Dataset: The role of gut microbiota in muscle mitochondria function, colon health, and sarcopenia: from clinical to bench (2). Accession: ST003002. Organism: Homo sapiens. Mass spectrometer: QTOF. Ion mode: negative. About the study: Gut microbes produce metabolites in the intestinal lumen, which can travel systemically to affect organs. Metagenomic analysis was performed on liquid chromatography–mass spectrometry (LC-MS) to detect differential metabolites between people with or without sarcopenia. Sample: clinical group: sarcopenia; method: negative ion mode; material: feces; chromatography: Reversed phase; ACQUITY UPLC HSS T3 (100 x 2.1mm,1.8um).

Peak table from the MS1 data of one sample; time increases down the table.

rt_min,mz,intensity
5.88,490.241,1.0e3
5.88,487.264,9.0e2
5.88,698.409,8.4e2
5.88,463.223,6.9e2
5.88,512.284,6.2e2
5.88,485.268,5.4e2
5.88,525.212,4.9e2
5.88,449.290,4.6e2
5.88,103.977,4.6e2
5.88,553.223,3.4e2
5.89,158.847,3.8e2
5.89,229.144,3.5e2
5.89,387.191,3.1e2
5.89,454.097,7.4e2
5.89,520.326,5.0e2
5.89,490.073,4.8e2
5.89,569.314,4.7e2
5.89,456.094,4.6e2
5.89,414.208,3.8e2
5.89,492.071,3.4e2
5.90,489.286,2.6e2
5.91,508.326,1.6e3
5.91,129.092,8.5e2
5.91,241.144,3.4e2
5.92,205.124,3.6e2
5.93,257.175,7.0e2
5.93,198.907,4.6e2
5.93,668.291,4.5e2
5.93,224.826,4.2e2
5.93,981.015,3.1e2
5.94,492.331,8.7e2
5.94,463.268,5.8e2
5.94,641.272,4.3e2
5.94,603.279,3.4e2
5.95,480.213,6.5e2
5.95,429.193,4.8e2
5.96,194.955,4.7e2
5.96,201.025,4.4e2
5.97,311.998,3.8e2
5.97,258.819,3.5e2
5.97,158.846,3.2e2
5.97,179.841,3.2e2
5.98,427.178,8.5e2
5.98,188.137,7.8e2
5.98,201.834,7.4e2
5.98,513.288,5.4e2
5.98,527.267,5.1e2
5.98,685.359,3.1e2
5.99,413.199,1.6e3
5.99,301.201,6.4e2
5.99,393.277,3.1e2
5.99,256.822,4.9e2
5.99,166.865,3.3e2
5.99,173.013,3.1e2
6.00,223.840,7.1e2
6.01,527.296,1.1e3
6.01,562.267,6.6e2
6.01,257.082,5.8e2
6.01,245.895,4.7e2
6.02,203.832,5.7e2
6.02,549.278,5.3e2
6.02,119.947,3.5e2
6.03,243.899,1.1e3
6.03,253.828,2.5e2
6.04,195.933,6.4e2
6.04,177.845,3.4e2
6.04,193.816,5.1e2
6.04,254.948,2.2e2
6.05,354.008,6.6e2
6.05,211.134,6.3e2
6.06,356.006,3.3e2
6.07,511.301,1.2e3
6.07,533.283,3.0e2
6.08,467.299,5.2e2
6.08,489.237,2.8e2
6.08,590.304,2.7e2
6.09,373.167,4.4e2
6.09,462.321,4.3e2
6.09,194.956,3.6e2
6.09,119.947,3.0e2
6.09,217.850,4.7e2
6.09,515.311,3.1e2
6.09,160.810,3.0e2
6.09,218.006,2.6e2
6.10,498.288,1.4e3
6.10,141.128,7.8e2
6.10,481.236,5.6e2
6.10,220.846,4.7e2
6.10,256.822,3.8e2
6.11,495.331,8.0e2
6.11,492.277,7.3e2
6.11,270.974,3.1e2
6.12,176.837,6.0e2
6.12,371.189,3.7e2
6.12,603.268,3.6e2
6.13,540.273,6.0e2
6.13,397.169,3.3e2
6.13,218.877,3.1e2
6.14,211.946,6.1e2
6.14,393.277,2.8e2
6.15,288.619,1.2e3
6.15,257.176,3.3e2
6.16,201.802,9.4e2
6.16,343.129,4.4e2
6.16,232.059,4.3e2
6.16,298.144,4.0e2
6.16,520.908,2.6e2
6.17,532.143,1.0e3
6.17,465.237,7.2e2
6.17,591.189,5.4e2
6.17,145.041,4.3e2
6.18,467.210,1.3e3
6.18,492.257,1.0e3
6.18,837.546,4.2e2
6.18,503.266,3.7e2
6.18,571.216,3.4e2
6.18,131.038,2.9e2
6.19,489.282,5.9e2
6.19,529.199,5.8e2
6.19,527.229,5.5e2
6.19,943.487,4.7e2
6.19,110.984,3.2e2
6.19,569.123,6.8e2
6.19,965.469,6.7e2
6.19,411.185,3.1e2
6.20,520.362,6.1e2
6.20,468.213,4.5e2
6.21,413.199,9.8e2
6.21,423.274,6.6e2
6.22,256.821,3.1e2
6.22,317.149,2.8e2
6.22,489.236,2.7e2
6.23,129.092,4.8e2
6.23,429.194,4.0e2
6.23,485.220,3.6e2
6.23,441.284,3.2e2
6.24,159.045,6.8e2
6.24,393.269,4.1e2
6.24,259.816,1.5e3
6.24,225.926,1.5e3
6.24,204.030,4.9e2
6.24,222.830,4.9e2
6.24,203.832,4.5e2
6.24,119.947,3.4e2
6.25,274.145,7.1e2
6.25,569.314,3.6e2
6.25,253.827,3.5e2
6.25,202.153,3.2e2
6.25,258.819,2.9e2
6.26,194.928,8.0e2
6.26,210.949,5.4e2
6.26,211.947,5.2e2
6.26,201.025,4.7e2
6.26,316.134,3.7e2
6.26,467.299,3.7e2
6.26,179.841,3.0e2
6.26,255.158,2.9e2
6.27,551.302,3.9e2
6.29,279.613,5.3e2
6.29,224.826,3.9e2
6.30,554.346,6.1e2
6.30,493.315,3.0e2
6.31,463.222,1.7e3
6.31,833.515,1.5e3
6.31,525.212,1.1e3
6.31,371.116,8.0e2
6.31,478.316,7.5e2
6.31,470.265,6.9e2
6.31,912.476,4.4e2
6.31,257.175,4.3e2
6.31,103.977,4.3e2
6.31,548.169,4.1e2
6.31,587.173,4.0e2
6.31,875.495,3.8e2
6.31,553.224,3.5e2
6.32,530.128,1.6e3
6.32,570.099,8.9e2
6.32,529.282,6.9e2
6.32,289.121,3.4e2
6.32,607.419,2.8e2
6.33,841.580,6.2e2
6.33,556.328,3.3e2
6.33,515.300,3.1e2
6.34,415.215,1.3e3
6.34,487.264,1.0e3
6.34,505.326,8.8e2
6.34,498.301,7.2e2
6.34,495.332,6.1e2
6.34,501.251,4.0e2
6.34,408.277,4.5e2
6.34,555.324,3.9e2
6.34,590.305,3.7e2
6.34,496.272,3.1e2
6.35,397.168,3.9e2
6.35,415.142,3.0e2
6.36,366.173,7.5e2
6.36,468.212,4.3e2
6.36,81.954,4.3e2
6.36,528.264,4.3e2
6.37,462.320,7.0e2
